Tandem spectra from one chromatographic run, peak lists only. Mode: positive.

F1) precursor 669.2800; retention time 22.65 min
210.978 | 5.5; 221.091 | 8.3;
223.063 | 7.0; 255.105 | 2.4;
264.998 | 13.0; 267.147 | 5.0;
299.076 | 3.0; 309.163 | 9.0;
327.174 | 5.6; 343.106 | 17.7;
353.189 | 7.6; 355.273 | 2.1;
371.262 | 19.3; 397.190 | 3.3;
415.156 | 14.1; 441.206 | 4.4;
449.291 | 2.1; 459.245 | 100.0;
563.089 | 3.1; 581.320 | 10.9;
625.227 | 16.7; 651.156 | 2.4

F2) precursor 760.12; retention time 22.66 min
359.274 | 3.8; 413.013 | 7.9;
413.973 | 2.0; 569.425 | 20.3;
570.404 | 54.8; 571.499 | 100.0;
581.446 | 3.0; 586.696 | 2.4;
587.532 | 18.4; 588.472 | 9.3;
603.457 | 2.3; 712.217 | 7.1;
713.377 | 3.9; 723.479 | 5.5;
724.366 | 2.2; 725.196 | 5.6;
740.216 | 2.4; 741.109 | 27.6;
742.108 | 42.1; 743.130 | 36.1

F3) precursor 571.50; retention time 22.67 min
160.979 | 2.5; 175.173 | 2.2;
239.239 | 3.1; 241.177 | 9.3;
242.142 | 4.8; 311.263 | 39.4;
312.219 | 35.4; 313.303 | 100.0;
314.270 | 4.1; 315.294 | 8.0;
496.356 | 2.2

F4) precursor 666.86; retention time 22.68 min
495.215 | 4.9; 497.245 | 26.9;
498.248 | 5.2; 499.211 | 2.8;
550.996 | 3.1; 552.478 | 10.1;
553.331 | 29.2; 554.342 | 10.7;
569.299 | 2.7; 593.372 | 2.5;
594.208 | 3.4; 608.548 | 26.8;
609.289 | 100.0; 610.380 | 22.4;
611.288 | 2.5; 623.274 | 4.5;
635.363 | 3.6; 636.208 | 2.5;
647.268 | 6.4; 648.369 | 4.7;
649.159 | 7.4; 651.118 | 7.5

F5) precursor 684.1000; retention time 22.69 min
221.218 | 29.1; 341.014 | 51.4;
355.179 | 26.4; 383.205 | 22.2;
426.286 | 25.6; 429.065 | 76.9;
467.389 | 26.8; 494.744 | 51.6;
495.539 | 100.0; 497.313 | 17.0;
510.276 | 45.4; 569.422 | 18.5;
579.340 | 39.8; 611.276 | 19.7;
615.169 | 28.6; 616.124 | 19.5;
626.559 | 19.4; 655.193 | 47.3;
664.523 | 18.4; 665.489 | 78.5;
666.399 | 54.5; 667.259 | 58.8

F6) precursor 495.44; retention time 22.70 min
137.076 | 6.3; 151.034 | 2.4;
193.110 | 10.0; 211.084 | 100.0;
212.162 | 11.7; 236.109 | 27.6;
242.302 | 2.5; 267.171 | 2.9;
271.210 | 2.6; 285.204 | 2.7;
298.242 | 2.6; 327.205 | 2.8;
383.211 | 4.9; 439.144 | 30.0;
440.331 | 8.1; 463.351 | 2.3;
476.365 | 12.6; 477.404 | 7.0;
478.454 | 3.2

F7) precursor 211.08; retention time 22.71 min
66.954 | 9.7; 69.103 | 7.3;
80.994 | 40.7; 82.991 | 21.1;
95.015 | 87.9; 96.971 | 71.3;
99.082 | 13.8; 109.043 | 43.2;
111.051 | 74.0; 122.995 | 64.4;
136.997 | 100.0; 143.026 | 6.2;
183.231 | 4.1; 193.111 | 41.1

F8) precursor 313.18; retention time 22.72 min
93.066 | 4.7; 95.061 | 72.6;
97.061 | 14.5; 103.002 | 5.3;
109.063 | 53.7; 111.035 | 7.9;
123.105 | 48.4; 125.159 | 9.0;
131.152 | 3.2; 134.986 | 8.9;
137.087 | 29.2; 139.135 | 4.1;
150.948 | 11.4; 163.173 | 8.6;
165.065 | 4.9; 186.958 | 4.9;
219.145 | 6.8; 221.051 | 9.0;
237.201 | 4.7; 239.076 | 26.7;
240.112 | 5.4; 257.258 | 100.0

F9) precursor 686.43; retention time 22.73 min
221.007 | 2.8; 265.100 | 4.2;
298.985 | 2.3; 309.147 | 3.4;
343.109 | 5.3; 353.175 | 2.1;
459.215 | 27.7; 495.313 | 3.7;
496.446 | 16.8; 497.481 | 2.2;
581.273 | 2.2; 625.275 | 2.6;
666.850 | 2.6; 667.866 | 11.1;
669.296 | 100.0; 670.395 | 15.7

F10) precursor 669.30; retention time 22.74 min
221.063 | 12.1; 223.180 | 3.7;
265.114 | 14.0; 267.242 | 3.2;
283.196 | 3.8; 298.910 | 4.2;
309.149 | 11.9; 311.124 | 2.8;
327.175 | 3.7; 342.993 | 14.5;
353.158 | 10.5; 371.213 | 11.4;
397.174 | 4.7; 405.248 | 3.4;
415.163 | 10.0; 441.252 | 3.1;
449.334 | 2.6; 459.276 | 100.0;
537.087 | 4.0; 581.260 | 9.3;
625.385 | 17.5; 650.936 | 2.7

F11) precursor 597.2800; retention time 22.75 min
177.027 | 32.2; 194.824 | 2.9;
221.138 | 17.7; 227.208 | 63.0;
239.101 | 2.7; 265.126 | 15.3;
271.182 | 40.8; 283.175 | 4.5;
309.141 | 28.3; 315.165 | 55.8;
327.170 | 16.3; 353.183 | 9.1;
358.935 | 4.2; 371.342 | 18.3;
377.327 | 8.4; 397.036 | 10.9;
415.176 | 100.0; 421.304 | 8.0;
465.228 | 7.1; 509.336 | 40.7;
553.354 | 27.8; 579.187 | 2.5

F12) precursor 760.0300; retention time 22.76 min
281.132 | 6.1; 331.236 | 5.3;
359.133 | 11.5; 503.118 | 7.1;
569.442 | 89.3; 570.415 | 100.0;
571.515 | 74.2; 586.815 | 9.3;
587.527 | 54.7; 588.525 | 12.1;
597.468 | 5.7; 618.575 | 5.6;
712.391 | 12.3; 713.342 | 10.8;
722.998 | 11.5; 723.714 | 7.8;
724.371 | 5.3; 727.015 | 5.9;
740.634 | 32.2; 741.285 | 79.8;
742.168 | 78.5; 743.338 | 22.1

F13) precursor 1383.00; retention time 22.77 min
543.343 | 100.0; 544.343 | 15.1;
569.345 | 9.1; 570.908 | 41.8;
571.572 | 68.0; 572.492 | 8.1;
685.431 | 12.1; 689.539 | 9.8;
715.428 | 13.4; 821.255 | 47.1;
822.328 | 25.6; 839.299 | 53.8;
840.276 | 23.7; 1105.559 | 8.7;
1106.501 | 16.1; 1187.576 | 13.8;
1188.683 | 18.3; 1323.358 | 8.9;
1347.199 | 14.5; 1348.680 | 9.8;
1361.110 | 11.1; 1364.553 | 17.3

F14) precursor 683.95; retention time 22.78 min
198.915 | 13.4; 340.863 | 45.3;
409.411 | 14.3; 411.460 | 19.5;
429.030 | 100.0; 493.398 | 12.2;
507.462 | 21.6; 510.245 | 37.6;
569.411 | 17.6; 580.329 | 13.8;
597.551 | 21.0; 615.343 | 39.7;
616.263 | 22.8; 623.175 | 29.7;
624.477 | 23.5; 637.098 | 13.7;
652.068 | 14.3; 655.124 | 25.0;
656.174 | 23.4; 657.129 | 12.8;
665.279 | 85.9; 666.348 | 51.2

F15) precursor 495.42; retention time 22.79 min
137.099 | 6.3; 151.028 | 3.7;
193.153 | 13.7; 211.066 | 100.0;
212.151 | 13.3; 229.121 | 3.8;
236.189 | 5.0; 268.320 | 2.0;
269.302 | 3.7; 383.160 | 4.9;
435.019 | 2.3; 439.186 | 34.1;
440.261 | 5.2; 462.311 | 3.4;
476.445 | 6.5; 477.277 | 5.8;
478.265 | 2.8; 480.260 | 2.0

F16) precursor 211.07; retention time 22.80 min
66.970 | 2.6; 69.081 | 5.4;
70.899 | 11.7; 80.993 | 48.4;
82.960 | 22.4; 95.108 | 50.0;
97.096 | 66.5; 109.031 | 100.0;
111.151 | 46.5; 121.011 | 7.6;
123.026 | 94.2; 137.165 | 65.3;
193.231 | 63.6

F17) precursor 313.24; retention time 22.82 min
88.998 | 7.5; 93.073 | 5.4;
95.008 | 76.6; 97.043 | 20.4;
103.094 | 8.2; 109.036 | 44.6;
111.137 | 15.9; 121.000 | 9.4;
123.063 | 39.2; 124.937 | 5.4;
130.911 | 7.8; 135.108 | 18.3;
137.113 | 17.0; 151.122 | 14.7;
159.167 | 6.5; 165.159 | 13.5;
173.157 | 10.7; 201.036 | 8.7;
219.249 | 6.8; 221.066 | 9.9;
239.196 | 26.2; 257.252 | 100.0

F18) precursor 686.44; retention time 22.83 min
221.129 | 3.6; 265.097 | 3.3;
299.025 | 2.1; 309.076 | 3.4;
343.255 | 3.8; 353.199 | 3.2;
415.277 | 2.4; 459.208 | 27.8;
460.296 | 2.2; 495.697 | 2.4;
496.486 | 10.3; 581.320 | 3.4;
625.304 | 3.4; 667.755 | 8.7;
669.271 | 100.0; 670.293 | 15.1

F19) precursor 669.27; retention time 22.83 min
210.975 | 3.0; 221.118 | 12.4;
223.250 | 3.0; 239.126 | 2.1;
265.096 | 10.8; 267.154 | 2.9;
298.960 | 4.8; 309.181 | 9.6;
327.169 | 3.9; 343.085 | 14.6;
353.122 | 9.0; 371.183 | 9.3;
387.067 | 2.6; 415.215 | 7.8;
441.065 | 2.5; 459.270 | 100.0;
537.231 | 4.6; 581.318 | 11.4;
625.280 | 11.9

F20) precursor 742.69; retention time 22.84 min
311.186 | 8.0; 313.293 | 18.2;
315.052 | 7.1; 468.394 | 5.3;
469.354 | 4.4; 495.173 | 7.0;
547.281 | 6.6; 549.583 | 4.0;
552.524 | 8.1; 559.515 | 4.4;
569.357 | 100.0; 570.452 | 30.2;
571.561 | 46.9; 587.486 | 5.3;
600.589 | 4.2; 601.440 | 8.5;
680.848 | 4.7; 683.392 | 13.6;
711.082 | 10.6; 723.117 | 24.3;
724.325 | 24.1; 725.499 | 13.6

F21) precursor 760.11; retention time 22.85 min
305.150 | 3.4; 333.273 | 3.5;
413.206 | 6.9; 569.407 | 21.5;
570.463 | 52.3; 571.480 | 100.0;
586.787 | 4.6; 587.419 | 12.9;
588.500 | 3.9; 617.535 | 8.1;
618.932 | 3.9; 639.444 | 3.0;
712.393 | 2.7; 713.456 | 2.5;
714.517 | 2.2; 723.391 | 9.6;
724.286 | 3.7; 725.352 | 8.3;
740.635 | 9.7; 741.256 | 21.4;
742.046 | 43.7; 743.060 | 36.5

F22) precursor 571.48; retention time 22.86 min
186.879 | 2.2; 199.111 | 2.6;
241.226 | 6.9; 243.221 | 2.1;
297.330 | 2.6; 311.225 | 20.5;
312.269 | 26.5; 313.250 | 100.0;
315.259 | 4.3

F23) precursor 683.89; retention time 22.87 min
198.999 | 18.3; 340.999 | 50.8;
355.054 | 21.7; 419.245 | 21.4;
428.491 | 15.3; 429.096 | 100.0;
463.038 | 15.4; 502.910 | 13.4;
557.345 | 25.0; 595.930 | 12.4;
619.357 | 13.7; 626.062 | 12.1;
647.177 | 19.5; 651.125 | 14.8;
652.194 | 17.4; 654.681 | 15.4;
655.321 | 12.5; 657.309 | 15.8;
664.400 | 14.5; 665.381 | 66.5;
666.297 | 36.1; 667.179 | 12.7

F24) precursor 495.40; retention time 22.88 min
137.085 | 7.9; 151.064 | 3.9;
193.102 | 10.6; 211.069 | 100.0;
212.141 | 7.9; 229.215 | 2.4;
236.122 | 5.3; 267.205 | 4.1;
269.204 | 2.9; 285.173 | 2.7;
327.215 | 2.8; 383.229 | 3.3;
439.139 | 27.7; 440.195 | 6.5;
463.332 | 3.1; 467.096 | 2.4;
476.278 | 4.1; 477.430 | 3.8

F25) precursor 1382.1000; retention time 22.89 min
495.554 | 14.5; 517.603 | 11.4;
543.493 | 82.5; 563.558 | 21.9;
569.478 | 77.0; 571.499 | 31.2;
627.403 | 12.1; 713.236 | 18.0;
804.540 | 12.6; 821.324 | 100.0;
839.337 | 29.3; 840.414 | 16.3;
1105.120 | 23.1; 1241.090 | 11.6;
1265.991 | 15.2; 1310.414 | 14.1;
1320.197 | 22.4; 1336.975 | 13.1;
1348.462 | 23.9; 1355.948 | 12.1;
1363.636 | 19.6; 1380.258 | 25.3

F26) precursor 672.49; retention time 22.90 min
221.090 | 3.0; 265.147 | 3.9;
309.052 | 4.1; 329.129 | 5.2;
353.149 | 2.8; 371.189 | 2.4;
415.211 | 3.2; 459.194 | 31.1;
460.202 | 2.5; 567.266 | 2.5;
611.233 | 3.5; 654.667 | 8.2;
655.272 | 100.0; 656.359 | 13.2

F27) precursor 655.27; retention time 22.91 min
197.144 | 4.2; 221.128 | 12.7;
223.135 | 3.0; 239.067 | 3.0;
265.119 | 10.8; 283.111 | 2.1;
284.991 | 5.1; 309.139 | 12.2;
327.235 | 3.5; 329.135 | 13.2;
353.152 | 11.8; 371.211 | 14.0;
397.145 | 6.5; 415.256 | 9.6;
441.232 | 3.9; 459.271 | 100.0;
479.426 | 3.2; 549.300 | 2.7;
567.250 | 13.5; 611.289 | 14.2;
637.374 | 2.1; 639.550 | 2.2

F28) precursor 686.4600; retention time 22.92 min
221.065 | 3.6; 265.080 | 3.8;
309.184 | 3.2; 343.048 | 5.6;
353.050 | 2.8; 371.255 | 2.1;
415.297 | 2.4; 459.182 | 26.9;
460.278 | 2.9; 495.365 | 2.4;
496.399 | 11.6; 581.229 | 2.8;
625.261 | 3.8; 666.898 | 2.1;
667.809 | 6.7; 669.331 | 100.0;
670.335 | 21.2

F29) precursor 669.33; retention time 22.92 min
210.888 | 3.8; 221.079 | 16.9;
223.060 | 5.3; 265.022 | 21.8;
267.207 | 5.4; 283.187 | 3.1;
298.962 | 9.1; 309.002 | 13.8;
327.257 | 5.9; 343.083 | 20.5;
353.154 | 12.2; 371.275 | 13.5;
386.783 | 2.5; 397.228 | 5.2;
415.238 | 11.9; 441.176 | 4.6;
449.265 | 2.9; 459.260 | 100.0;
562.877 | 3.0; 571.394 | 3.5;
581.400 | 13.3; 625.317 | 15.4

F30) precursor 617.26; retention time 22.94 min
175.145 | 8.9; 176.965 | 14.3;
191.070 | 10.1; 211.043 | 6.5;
221.173 | 9.9; 235.085 | 12.3;
247.159 | 23.9; 265.080 | 11.2;
273.244 | 8.0; 279.103 | 11.0;
291.220 | 100.0; 299.222 | 16.9;
309.102 | 12.3; 317.252 | 18.2;
335.133 | 55.8; 353.161 | 7.5;
359.196 | 7.7; 403.212 | 9.8;
485.327 | 7.8; 491.168 | 43.6;
529.280 | 28.1; 573.269 | 32.3

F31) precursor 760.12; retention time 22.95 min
281.141 | 6.0; 305.233 | 36.4;
306.278 | 9.2; 331.212 | 16.2;
333.260 | 21.4; 413.120 | 10.3;
561.416 | 10.1; 569.390 | 27.7;
570.399 | 79.0; 571.393 | 100.0;
579.428 | 18.1; 580.446 | 10.1;
581.473 | 35.2; 587.541 | 27.9;
588.528 | 6.1; 723.231 | 16.8;
724.331 | 11.1; 725.374 | 7.2;
740.613 | 10.8; 741.297 | 45.0;
742.187 | 56.4; 743.180 | 45.4

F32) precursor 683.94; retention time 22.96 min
221.135 | 11.3; 267.044 | 13.1;
341.086 | 34.9; 355.052 | 24.9;
399.233 | 18.8; 419.213 | 15.1;
429.038 | 100.0; 459.433 | 19.7;
463.211 | 18.7; 510.561 | 12.0;
557.222 | 29.3; 569.466 | 26.4;
597.516 | 15.8; 624.109 | 16.5;
647.221 | 16.8; 648.042 | 15.1;
651.250 | 30.0; 654.331 | 13.6;
664.660 | 24.8; 665.393 | 74.6;
666.322 | 55.1; 667.200 | 13.4

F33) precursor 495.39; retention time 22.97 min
137.055 | 8.3; 151.095 | 2.6;
193.160 | 11.6; 211.067 | 100.0;
212.141 | 8.1; 229.178 | 2.3;
236.143 | 9.2; 269.202 | 2.7;
355.146 | 2.1; 383.147 | 5.6;
439.122 | 30.8; 440.238 | 9.2;
459.546 | 2.9; 462.452 | 3.0;
463.121 | 2.0; 466.249 | 2.1;
476.221 | 8.5; 477.327 | 6.4;
478.436 | 4.5; 480.751 | 3.8

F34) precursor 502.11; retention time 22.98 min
189.144 | 8.1; 203.224 | 2.5;
213.182 | 13.3; 231.104 | 82.7;
249.277 | 4.8; 277.128 | 3.5;
305.232 | 39.4; 323.113 | 100.0;
421.359 | 2.6; 431.198 | 2.3;
467.259 | 39.5; 470.695 | 3.1;
483.170 | 5.7; 484.189 | 9.2;
485.014 | 47.9; 488.199 | 3.1

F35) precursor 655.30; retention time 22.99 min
197.027 | 5.6; 221.121 | 16.8;
223.206 | 3.5; 265.085 | 16.0;
283.249 | 5.2; 309.101 | 13.3;
327.130 | 3.2; 329.150 | 15.3;
353.135 | 9.4; 371.238 | 17.3;
391.458 | 3.0; 397.244 | 2.6;
415.188 | 12.9; 435.120 | 3.2;
441.115 | 4.2; 459.252 | 100.0;
479.299 | 3.1; 523.375 | 4.4;
548.947 | 3.1; 567.280 | 14.6;
611.316 | 16.7; 636.330 | 2.9

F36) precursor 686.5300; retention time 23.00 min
221.128 | 3.0; 265.070 | 3.7;
298.915 | 2.0; 309.059 | 3.6;
343.203 | 5.8; 353.119 | 2.9;
371.207 | 2.3; 415.293 | 2.1;
459.225 | 23.9; 460.231 | 2.9;
496.395 | 13.3; 581.249 | 2.2;
625.290 | 3.1; 667.426 | 5.8;
668.055 | 4.6; 669.316 | 100.0;
670.335 | 17.0

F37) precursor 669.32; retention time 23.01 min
211.061 | 4.4; 221.101 | 9.6;
223.043 | 2.7; 255.143 | 3.3;
265.102 | 15.0; 267.153 | 4.7;
299.012 | 4.4; 309.222 | 9.4;
327.156 | 4.0; 342.929 | 14.8;
353.122 | 8.4; 355.249 | 2.2;
371.274 | 6.3; 397.051 | 3.7;
405.258 | 3.3; 415.220 | 11.9;
449.309 | 2.3; 459.234 | 100.0;
537.295 | 4.5; 571.437 | 5.8;
581.361 | 13.1; 625.398 | 13.7

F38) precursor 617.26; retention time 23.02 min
176.968 | 14.0; 191.089 | 5.9;
221.053 | 9.4; 235.043 | 13.9;
247.229 | 28.7; 265.124 | 11.0;
279.087 | 10.0; 289.256 | 8.3;
291.248 | 100.0; 299.058 | 16.8;
305.125 | 7.2; 309.131 | 8.6;
317.314 | 13.2; 335.082 | 62.8;
353.124 | 5.9; 359.177 | 5.7;
403.173 | 11.8; 422.992 | 6.3;
485.255 | 8.2; 491.223 | 50.2;
529.357 | 34.9; 573.324 | 26.5

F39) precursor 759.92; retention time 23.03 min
281.021 | 13.0; 305.259 | 10.5;
331.199 | 5.8; 357.225 | 8.0;
413.184 | 7.2; 569.379 | 70.0;
570.387 | 67.5; 571.387 | 25.8;
579.304 | 6.6; 581.444 | 5.6;
586.484 | 8.3; 587.390 | 30.9;
588.413 | 10.2; 617.507 | 15.6;
643.302 | 5.7; 683.209 | 7.3;
713.353 | 8.9; 723.401 | 13.7;
740.573 | 34.8; 741.224 | 100.0;
742.245 | 68.1; 743.314 | 21.5

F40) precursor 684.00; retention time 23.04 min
198.899 | 13.1; 341.065 | 65.5;
355.108 | 24.7; 371.212 | 15.0;
419.176 | 14.1; 428.950 | 100.0;
459.350 | 18.9; 543.640 | 13.0;
557.314 | 31.9; 568.721 | 16.3;
594.136 | 18.1; 595.452 | 12.5;
623.278 | 26.5; 639.393 | 18.6;
641.517 | 15.8; 647.323 | 16.8;
653.284 | 12.4; 655.167 | 18.1;
664.585 | 17.7; 665.453 | 42.4;
666.479 | 26.9; 667.399 | 21.4

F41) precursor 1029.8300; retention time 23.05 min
627.227 | 39.4; 749.327 | 32.5;
750.187 | 98.8; 751.221 | 100.0;
752.362 | 53.5; 901.407 | 30.1;
904.965 | 70.4; 910.571 | 32.3;
911.672 | 27.3; 947.101 | 34.7;
948.517 | 20.3; 968.527 | 21.2;
969.605 | 37.2; 984.028 | 20.0;
984.945 | 22.8; 996.262 | 34.1;
998.425 | 31.5; 1010.213 | 45.0;
1011.101 | 19.8; 1011.716 | 25.0;
1012.420 | 24.7; 1013.537 | 30.6

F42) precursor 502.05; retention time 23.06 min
189.084 | 4.5; 213.173 | 13.1;
231.186 | 66.0; 249.237 | 5.9;
305.226 | 36.4; 323.181 | 100.0;
347.232 | 2.1; 467.266 | 45.2;
484.411 | 12.7; 485.086 | 27.9

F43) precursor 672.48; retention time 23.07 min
221.057 | 2.9; 265.119 | 3.3;
309.094 | 3.6; 329.060 | 4.7;
353.114 | 2.8; 459.246 | 23.5;
460.208 | 3.7; 567.324 | 2.3;
611.257 | 2.8; 655.297 | 100.0;
656.393 | 19.2

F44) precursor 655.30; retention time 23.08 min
197.019 | 4.2; 221.054 | 12.2;
223.153 | 3.3; 265.054 | 12.5;
283.208 | 4.6; 285.045 | 4.0;
309.011 | 9.7; 310.914 | 2.0;
327.186 | 4.5; 329.252 | 14.9;
353.186 | 8.8; 371.206 | 9.5;
397.165 | 4.0; 415.182 | 10.0;
435.290 | 2.2; 441.112 | 3.0;
459.157 | 100.0; 523.226 | 3.3;
567.317 | 10.7; 611.350 | 13.8

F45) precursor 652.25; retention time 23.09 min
519.229 | 26.7; 520.206 | 11.3;
548.352 | 2.3; 550.207 | 8.0;
564.233 | 38.1; 565.227 | 10.8;
578.282 | 22.1; 579.307 | 100.0;
580.281 | 33.4; 581.254 | 3.1;
592.265 | 2.1; 608.231 | 7.0;
634.231 | 3.1

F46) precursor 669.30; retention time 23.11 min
210.846 | 2.7; 221.095 | 15.9;
255.205 | 6.4; 265.055 | 18.9;
267.110 | 2.9; 283.207 | 3.0;
299.209 | 5.5; 309.154 | 14.5;
327.113 | 3.3; 343.106 | 19.5;
353.168 | 6.3; 371.231 | 10.6;
397.125 | 3.8; 415.230 | 12.7;
441.215 | 4.0; 449.307 | 2.7;
459.199 | 100.0; 493.316 | 2.7;
571.464 | 4.6; 581.379 | 13.2;
625.332 | 17.1; 651.130 | 5.0

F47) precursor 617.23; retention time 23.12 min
175.069 | 7.2; 177.050 | 16.8;
209.072 | 7.9; 221.102 | 12.2;
235.132 | 9.8; 247.117 | 28.5;
265.069 | 12.8; 273.249 | 7.3;
279.143 | 18.5; 291.156 | 100.0;
299.177 | 20.1; 305.239 | 8.4;
309.077 | 6.8; 317.233 | 14.3;
335.108 | 55.3; 343.128 | 6.8;
403.153 | 6.9; 447.168 | 6.5;
485.346 | 6.8; 491.247 | 48.7;
529.237 | 31.6; 573.315 | 34.5

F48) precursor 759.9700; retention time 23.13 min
281.019 | 13.4; 413.155 | 8.4;
429.075 | 8.0; 503.336 | 11.5;
569.403 | 73.4; 570.459 | 57.1;
571.477 | 38.9; 587.377 | 70.8;
588.541 | 11.5; 617.616 | 19.1;
619.668 | 8.5; 667.320 | 9.2;
713.416 | 20.3; 714.287 | 8.9;
723.222 | 14.9; 724.340 | 11.7;
728.177 | 10.2; 740.465 | 27.0;
741.306 | 100.0; 742.244 | 77.7;
743.173 | 44.8; 750.576 | 8.2

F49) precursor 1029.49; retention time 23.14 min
717.117 | 9.6; 724.696 | 9.8;
749.286 | 31.2; 750.297 | 44.6;
751.234 | 100.0; 752.204 | 23.0;
903.036 | 12.1; 909.220 | 14.2;
910.393 | 47.1; 911.441 | 24.7;
968.703 | 14.4; 982.532 | 11.7;
983.700 | 18.6; 991.648 | 9.7;
993.125 | 27.9; 994.171 | 10.0;
995.512 | 14.5; 996.395 | 16.1;
997.501 | 20.1; 998.458 | 10.5;
1010.699 | 18.3; 1011.714 | 29.5

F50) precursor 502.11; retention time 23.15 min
189.006 | 3.9; 203.188 | 2.8;
213.158 | 16.7; 231.171 | 78.4;
249.167 | 4.1; 277.085 | 2.5;
305.120 | 33.7; 323.137 | 100.0;
365.178 | 2.1; 375.174 | 2.1;
467.282 | 48.4; 483.256 | 2.8;
484.282 | 18.5; 485.055 | 40.5;
487.392 | 2.0

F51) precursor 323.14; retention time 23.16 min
129.124 | 4.2; 132.984 | 2.3;
134.917 | 2.2; 146.989 | 3.9;
157.103 | 2.0; 189.097 | 13.5;
203.207 | 3.1; 213.216 | 21.9;
231.197 | 100.0; 249.154 | 4.3;
305.233 | 17.9

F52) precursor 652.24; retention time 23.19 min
519.209 | 28.6; 520.240 | 14.3;
521.258 | 2.0; 548.248 | 2.7;
550.104 | 9.6; 551.175 | 2.9;
564.246 | 40.3; 565.220 | 12.7;
578.240 | 21.0; 579.255 | 100.0;
580.234 | 44.7; 581.358 | 3.6;
592.246 | 2.2; 593.297 | 2.1;
608.213 | 7.4; 609.334 | 2.7;
634.231 | 3.3

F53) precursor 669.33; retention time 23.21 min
211.100 | 4.1; 221.024 | 20.7;
265.033 | 25.6; 267.017 | 5.4;
283.235 | 4.5; 299.057 | 30.6;
309.112 | 23.6; 327.260 | 6.7;
343.079 | 53.9; 353.092 | 16.1;
371.280 | 15.8; 397.108 | 9.2;
415.198 | 12.0; 449.354 | 6.6;
459.274 | 100.0; 493.432 | 6.2;
537.267 | 5.3; 563.188 | 7.6;
571.456 | 3.8; 581.330 | 33.1;
625.326 | 37.0; 651.030 | 5.5

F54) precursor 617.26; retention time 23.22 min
176.956 | 15.6; 191.126 | 9.1;
208.922 | 8.6; 221.026 | 10.2;
235.153 | 11.4; 247.149 | 33.8;
255.092 | 7.8; 265.021 | 13.2;
279.075 | 19.4; 289.271 | 10.4;
291.139 | 100.0; 297.043 | 7.3;
299.124 | 20.4; 309.150 | 12.8;
317.158 | 18.4; 335.172 | 71.6;
353.084 | 8.0; 403.202 | 15.4;
485.233 | 9.9; 491.243 | 53.8;
529.336 | 38.4; 573.203 | 40.2

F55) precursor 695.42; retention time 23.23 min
195.068 | 12.7; 197.171 | 34.5;
199.040 | 7.5; 201.179 | 10.5;
205.082 | 7.2; 209.161 | 15.7;
211.191 | 15.5; 213.151 | 7.3;
219.128 | 14.2; 221.052 | 10.8;
223.055 | 15.6; 225.256 | 13.3;
227.143 | 12.3; 237.161 | 12.1;
239.084 | 14.1; 251.119 | 11.5;
263.081 | 8.7; 265.222 | 13.5;
291.237 | 7.5; 293.239 | 11.3;
367.272 | 16.3; 385.216 | 100.0

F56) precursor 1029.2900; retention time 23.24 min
749.238 | 3.6; 750.297 | 10.8;
751.195 | 100.0; 752.360 | 2.5;
833.652 | 3.4; 834.717 | 4.2;
891.048 | 2.6; 903.102 | 10.3;
910.322 | 9.2; 911.049 | 3.7;
946.921 | 2.8; 954.204 | 2.6;
968.528 | 3.5; 969.560 | 3.3;
970.483 | 3.8; 983.280 | 3.0;
985.263 | 2.6; 992.597 | 2.5;
995.329 | 6.2; 996.480 | 2.9;
1008.275 | 3.8; 1011.493 | 3.3

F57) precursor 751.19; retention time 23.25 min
552.247 | 17.7; 625.162 | 58.2;
626.319 | 100.0; 627.200 | 4.8;
628.378 | 3.6; 638.887 | 2.1;
644.335 | 2.1; 653.452 | 2.2;
655.564 | 5.2; 656.263 | 3.9;
668.895 | 6.0; 671.165 | 27.2;
675.028 | 6.2; 692.301 | 7.2;
707.074 | 87.5; 717.944 | 2.1;
719.389 | 4.0; 732.051 | 6.5;
733.357 | 3.3; 734.097 | 3.9

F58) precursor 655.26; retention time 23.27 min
197.008 | 5.0; 221.111 | 11.6;
223.091 | 3.6; 264.951 | 13.9;
283.153 | 3.0; 284.960 | 6.1;
308.997 | 12.6; 327.187 | 3.9;
329.147 | 16.6; 353.125 | 8.0;
355.067 | 2.0; 371.243 | 14.1;
397.162 | 3.4; 415.261 | 12.6;
459.189 | 100.0; 479.209 | 2.6;
523.369 | 8.1; 567.272 | 9.2;
596.335 | 10.9; 611.398 | 16.1;
637.388 | 2.1

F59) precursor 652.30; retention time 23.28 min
519.225 | 26.0; 520.222 | 15.1;
521.308 | 2.4; 548.244 | 2.0;
549.461 | 2.1; 550.235 | 8.6;
551.199 | 3.4; 564.215 | 39.2;
565.236 | 14.9; 578.255 | 23.6;
579.202 | 100.0; 580.215 | 48.8;
581.278 | 5.3; 592.231 | 2.5;
593.283 | 2.0; 608.213 | 7.0;
609.340 | 2.9; 634.199 | 3.3

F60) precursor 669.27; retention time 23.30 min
221.031 | 28.6; 223.109 | 9.3;
255.144 | 5.4; 265.116 | 35.5;
299.160 | 40.9; 309.104 | 31.0;
327.195 | 7.4; 343.157 | 60.3;
353.102 | 17.7; 371.271 | 8.7;
397.268 | 9.1; 405.272 | 7.7;
415.109 | 15.8; 441.298 | 7.0;
449.307 | 11.3; 459.175 | 100.0;
537.329 | 7.9; 562.607 | 6.3;
571.271 | 5.1; 581.324 | 33.3;
625.342 | 29.6; 650.832 | 5.1

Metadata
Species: Ostreococcus marinus
Mass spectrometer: LTQ XL
Preparation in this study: Total lipid extracts of phytoplankton cultures analysed by LC-MS on an LTQ XL in positive ion mode.
Extract: total lipid extract
Method: LTQ XL, positive mode
Dataset: Eukaryotic marine phytoplankton cultures total lipid extracts positive mode
Accession: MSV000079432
